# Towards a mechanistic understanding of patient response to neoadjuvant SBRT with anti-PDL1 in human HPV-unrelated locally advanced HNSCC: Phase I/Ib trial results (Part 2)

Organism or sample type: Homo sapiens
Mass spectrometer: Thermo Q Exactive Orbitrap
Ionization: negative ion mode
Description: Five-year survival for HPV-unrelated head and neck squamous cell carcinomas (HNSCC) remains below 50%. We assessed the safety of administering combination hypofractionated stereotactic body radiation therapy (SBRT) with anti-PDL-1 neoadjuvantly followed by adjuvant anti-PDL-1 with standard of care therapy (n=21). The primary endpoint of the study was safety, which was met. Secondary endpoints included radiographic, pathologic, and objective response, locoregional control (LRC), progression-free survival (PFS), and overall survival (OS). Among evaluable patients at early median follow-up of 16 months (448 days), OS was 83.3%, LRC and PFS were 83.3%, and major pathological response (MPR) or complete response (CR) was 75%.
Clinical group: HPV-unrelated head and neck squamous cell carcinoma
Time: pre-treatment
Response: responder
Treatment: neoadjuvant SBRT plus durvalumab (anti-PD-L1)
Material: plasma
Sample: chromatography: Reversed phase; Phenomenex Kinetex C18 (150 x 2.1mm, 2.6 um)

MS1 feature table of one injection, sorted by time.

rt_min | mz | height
1.18 | 151.039 | 8.6e3
1.18 | 112.050 | 8.1e3
1.18 | 672.717 | 7.3e3
1.18 | 104.010 | 7.2e3
1.18 | 208.916 | 7.0e3
1.18 | 154.025 | 6.9e3
1.18 | 230.982 | 6.8e3
1.18 | 158.938 | 6.4e3
1.18 | 159.040 | 6.0e3
1.19 | 192.928 | 1.3e4
1.19 | 131.983 | 8.9e3
1.19 | 88.039 | 7.4e3
1.19 | 119.034 | 5.7e3
1.22 | 91.029 | 2.0e5
1.22 | 183.926 | 6.2e4
1.22 | 102.018 | 4.8e4
1.22 | 154.061 | 3.8e4
1.22 | 137.891 | 1.9e4
1.22 | 207.941 | 1.8e4
1.22 | 117.029 | 1.6e4
1.22 | 303.952 | 1.3e4
1.22 | 289.937 | 1.3e4
1.22 | 170.056 | 1.2e4
1.22 | 226.965 | 1.1e4
1.22 | 208.939 | 9.2e3
1.22 | 259.013 | 8.3e3
1.22 | 346.993 | 7.4e3
1.22 | 241.084 | 7.3e3
1.22 | 171.955 | 6.4e3
1.22 | 177.077 | 6.3e3
1.22 | 89.034 | 6.1e3
1.23 | 136.890 | 1.6e5
1.23 | 196.842 | 1.4e5
1.23 | 198.839 | 9.1e4
1.23 | 111.019 | 7.9e4
1.23 | 162.892 | 7.8e4
1.23 | 193.910 | 7.3e4
1.23 | 96.008 | 6.6e4
1.23 | 206.861 | 6.0e4
1.23 | 165.074 | 5.6e4
